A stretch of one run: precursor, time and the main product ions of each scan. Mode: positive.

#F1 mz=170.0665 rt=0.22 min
68.982:247 84.960:999 86.993:330 88.953:92 95.061:218 96.985:43 102.971:174 105.004:142 106.004:75 110.007:113 110.070:72 124.084:56 128.022:51 146.030:55

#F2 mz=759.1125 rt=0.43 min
121.064:331 138.091:162 622.029:999 623.031:136

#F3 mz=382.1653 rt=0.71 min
84.960:90 138.023:52 156.034:81 174.043:60 184.028:977 185.031:49 192.055:42 202.039:999 203.042:74 220.050:328 283.096:164 301.106:48

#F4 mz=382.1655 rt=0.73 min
84.960:76 138.023:60 156.034:164 174.041:57 184.029:802 202.039:999 203.043:103 220.049:309 283.098:149 301.105:45

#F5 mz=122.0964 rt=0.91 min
77.039:393 79.055:357 81.035:53 95.050:198 102.046:78 103.054:707 104.055:40 105.045:121 105.070:999 106.049:43 106.074:74

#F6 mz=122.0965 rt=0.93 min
77.039:623 78.042:42 79.054:414 80.058:51 95.049:233 102.047:56 103.054:793 104.058:162 105.046:132 105.070:999 106.043:44 106.075:119

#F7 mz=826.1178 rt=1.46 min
188.071:299 189.075:50 205.097:129 622.028:999 623.032:122

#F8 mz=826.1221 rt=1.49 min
188.071:321 189.074:49 205.097:148 622.030:999 623.030:158

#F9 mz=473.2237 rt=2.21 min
116.072:152 122.062:56 161.073:84 167.081:42 195.077:980 196.079:56 223.072:999 224.075:234 225.078:54 294.148:147 322.137:109

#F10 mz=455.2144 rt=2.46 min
116.071:127 195.077:761 196.079:89 223.072:999 224.074:96 294.145:100 322.138:60

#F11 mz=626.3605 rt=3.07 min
300.155:49 397.206:74 541.008:121 622.030:43 623.032:999 624.035:224 626.364:59

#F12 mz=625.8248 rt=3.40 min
477.989:46 540.003:84 541.011:69 622.029:401 623.033:999 624.033:138

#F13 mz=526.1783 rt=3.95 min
86.097:40 120.078:51 201.119:41 387.182:81 423.208:57 443.143:46 485.152:584 486.162:198 487.162:67 503.161:999 504.165:190 505.158:135 521.181:44

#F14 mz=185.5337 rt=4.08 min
118.040:121 137.024:68 138.005:88 142.015:56 147.010:427 152.061:181 153.067:80 156.018:262 165.019:530 169.030:46 174.025:999 181.065:116 183.030:119

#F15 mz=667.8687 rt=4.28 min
70.066:98 169.133:132 183.150:60 211.144:120 214.120:63 217.082:49 229.154:999 230.157:149 259.102:53 370.133:51 388.144:40 407.265:54 487.215:71 622.030:232

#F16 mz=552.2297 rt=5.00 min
107.083:58 147.118:63 161.132:94 201.161:61 301.158:65 357.277:64 393.216:144 395.227:963 396.231:360 411.224:79 413.236:999 414.242:298 417.130:67 429.230:103 431.245:427 432.256:70 493.194:867 494.202:178 495.204:102 511.202:836 512.212:172 529.217:68

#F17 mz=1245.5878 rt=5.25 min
109.029:447 127.038:153 139.038:72 141.022:64 169.050:999 170.053:129 177.040:70 211.060:216 229.069:53 271.079:241 331.102:635 421.355:134 422.350:63 439.350:157 457.377:101 615.389:61 616.402:60

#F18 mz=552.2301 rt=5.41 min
201.163:64 353.244:60 357.278:63 395.228:648 396.229:154 397.229:50 413.236:895 414.243:290 431.248:390 432.252:106 449.256:84 493.193:677 494.198:237 495.192:101 511.203:999 512.206:280 513.207:116 529.214:741 530.218:242 531.215:131 547.223:228 548.228:73

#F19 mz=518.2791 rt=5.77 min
395.228:218 396.230:66 413.236:803 414.237:170 431.247:989 432.252:255 433.250:56 449.257:999 450.261:171 451.268:51 467.268:631 468.274:162 469.268:43 477.254:107 495.261:126 496.263:54

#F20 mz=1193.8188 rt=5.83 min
413.266:999 414.269:186 415.271:47 803.543:102 804.542:77

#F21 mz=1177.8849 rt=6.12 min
339.269:62 357.280:999 358.283:286 375.290:214 376.293:56 785.592:191 786.596:104

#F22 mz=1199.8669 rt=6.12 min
415.283:999 416.286:264 417.289:41 433.293:130 807.574:201 808.578:111

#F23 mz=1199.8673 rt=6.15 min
413.267:180 414.270:52 415.282:999 416.286:256 417.289:43 433.293:131 807.574:173 808.577:86

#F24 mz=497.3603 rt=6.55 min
107.086:79 133.099:62 135.118:97 147.118:75 159.117:48 161.133:48 175.148:87 184.072:81 187.153:55 189.165:127 190.171:53 191.181:64 201.168:48 203.180:46 213.165:59 215.185:48 219.175:59 245.185:47 399.324:65 439.357:89 457.370:103 497.361:999

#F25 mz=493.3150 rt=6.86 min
136.917:27 387.152:34 449.680:40 493.314:999

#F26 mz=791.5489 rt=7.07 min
397.242:90 415.253:478 416.258:111 433.265:645 434.268:106 435.266:57 451.273:999 452.275:249 791.549:393

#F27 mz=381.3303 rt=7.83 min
95.007:41 111.037:203 113.017:45 127.033:110 129.048:246 131.030:40 145.044:143 347.291:49 363.316:94 364.320:45 365.303:49 381.331:999

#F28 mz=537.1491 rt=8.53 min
73.048:124 207.036:108 223.064:591 225.043:299 226.043:97 267.000:337 267.997:123 281.052:230 282.277:147 285.010:459 286.008:183 299.062:479 300.061:141 301.054:104 355.071:999 356.070:356 357.070:207 359.027:104 363.171:165 371.100:105 497.284:310 498.284:115

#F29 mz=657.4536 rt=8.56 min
657.391:55 657.457:999

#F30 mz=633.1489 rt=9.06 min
223.064:48 224.066:16 225.062:21 266.998:14 281.051:18 283.049:12 283.262:20 287.009:40 299.061:16 300.058:14 301.070:13 302.065:14 343.023:11 355.073:48 356.074:21 357.069:89 358.066:25 359.030:19 361.032:18 371.101:13 431.086:22 633.148:999

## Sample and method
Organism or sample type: Acinonyx jubatus
MS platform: maXis
Material: feces
Treatment: beef-only diet
Method: C18 UHPLC, maXis Q-TOF, positive mode
Extract: 50% methanol
Project: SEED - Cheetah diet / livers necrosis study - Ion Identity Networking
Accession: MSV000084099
